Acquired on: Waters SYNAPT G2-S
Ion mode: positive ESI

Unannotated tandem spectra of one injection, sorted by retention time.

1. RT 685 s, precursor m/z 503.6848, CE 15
81.088	149,
112.095	97,
119.054	153,
124.139	92,
126.112	89,
132.069	77,
136.083	855,
137.084	84,
158.048	56,
159.080	234,
161.074	73,
220.243	70,
243.138	135,
250.271	66,
259.091	153,
261.146	999,
262.143	122,
263.142	74,
331.087	93,
354.093	56,
428.048	281,
489.992	95

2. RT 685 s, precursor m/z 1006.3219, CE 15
136.084	33,
159.082	46,
231.130	19,
237.246	18,
261.143	42,
299.258	20,
397.301	57,
406.436	15,
410.039	31,
428.007	16,
428.049	241,
497.339	20,
497.349	24,
498.354	70,
499.362	999,
500.365	302,
501.356	47,
502.363	20,
597.323	17,
597.340	43,
602.892	19,
1006.324	394

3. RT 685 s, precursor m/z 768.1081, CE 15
99.075	45,
136.081	195,
149.095	48,
209.154	28,
261.146	999,
261.167	30,
262.148	54,
263.138	52,
263.144	26,
295.241	23,
341.102	35,
428.041	122,
428.050	146,
467.374	27,
519.279	28,
520.492	27,
539.484	27,
557.932	23,
588.288	25,
645.944	32,
758.218	27,
768.108	182

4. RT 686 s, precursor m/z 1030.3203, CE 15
136.083	76,
184.118	34,
261.144	64,
341.112	23,
359.121	22,
382.714	21,
410.042	34,
421.295	109,
428.045	220,
501.375	26,
523.361	999,
523.745	31,
524.362	399,
524.377	76,
525.369	132,
527.393	213,
602.306	31,
629.140	21,
668.334	27,
939.343	21,
1013.728	22,
1030.325	476

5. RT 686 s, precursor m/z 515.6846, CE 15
88.041	65,
99.079	68,
119.056	79,
130.087	67,
132.068	70,
136.082	874,
161.151	70,
168.948	102,
181.175	146,
261.146	999,
262.148	197,
262.168	70,
295.070	86,
312.063	147,
313.296	93,
330.085	72,
349.109	91,
410.035	142,
417.159	75,
421.295	88,
428.041	85,
428.049	265

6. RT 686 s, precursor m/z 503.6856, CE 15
72.948	224,
98.980	143,
99.073	244,
133.139	179,
136.083	953,
150.076	159,
156.871	167,
159.079	138,
164.036	367,
181.226	140,
222.874	153,
242.999	151,
243.138	257,
261.145	999,
267.925	135,
284.856	135,
297.330	149,
330.074	261,
331.726	155,
428.041	159,
435.859	163,
457.743	202

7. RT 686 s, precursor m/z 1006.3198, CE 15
136.083	147,
235.009	24,
239.258	20,
261.143	70,
273.778	23,
397.301	111,
398.301	54,
410.036	33,
428.046	197,
429.055	53,
435.793	30,
497.354	38,
498.348	112,
499.363	999,
500.366	490,
501.362	148,
501.936	31,
612.693	22,
872.265	66,
884.852	39,
885.038	34,
1006.321	510

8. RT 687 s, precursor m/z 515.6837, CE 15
109.122	78,
113.080	85,
119.057	119,
130.106	145,
132.069	111,
135.970	75,
136.083	999,
142.107	307,
152.812	91,
171.123	87,
261.145	809,
262.144	143,
265.105	88,
269.100	108,
342.259	91,
353.275	122,
411.046	114,
428.041	274,
428.052	180,
447.430	122,
476.924	131,
491.974	82

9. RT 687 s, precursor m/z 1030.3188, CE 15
136.084	129,
261.144	62,
357.162	28,
410.038	37,
420.289	37,
421.298	76,
422.301	28,
428.046	341,
429.053	51,
429.431	23,
496.589	27,
507.109	35,
523.360	999,
524.363	372,
525.350	25,
525.363	105,
527.388	153,
559.024	25,
601.301	23,
907.091	23,
1023.888	23,
1030.322	582

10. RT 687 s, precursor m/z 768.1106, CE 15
72.062	64,
132.065	51,
136.082	381,
159.079	60,
172.937	52,
185.119	48,
261.145	999,
262.145	120,
263.140	80,
357.170	42,
359.118	62,
379.144	68,
405.666	68,
410.038	121,
428.050	405,
431.470	91,
459.791	54,
523.618	45,
578.526	55,
613.409	44,
764.867	58,
768.107	246

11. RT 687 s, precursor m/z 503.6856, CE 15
72.063	138,
96.100	98,
119.054	214,
132.066	194,
136.083	775,
137.088	140,
159.078	190,
159.083	179,
185.069	188,
237.089	98,
243.128	82,
243.136	137,
261.145	999,
262.154	168,
263.147	176,
291.110	182,
364.255	110,
410.041	122,
428.046	104,
487.355	82,
497.351	180,
500.371	100

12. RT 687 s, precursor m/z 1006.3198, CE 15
136.082	128,
142.107	31,
184.119	28,
261.146	75,
263.141	20,
345.408	21,
397.303	95,
410.037	72,
428.047	226,
429.052	56,
497.352	19,
498.344	23,
499.364	999,
500.367	400,
501.365	86,
508.010	20,
573.063	21,
605.409	24,
874.257	30,
911.433	19,
1004.294	29,
1006.322	638
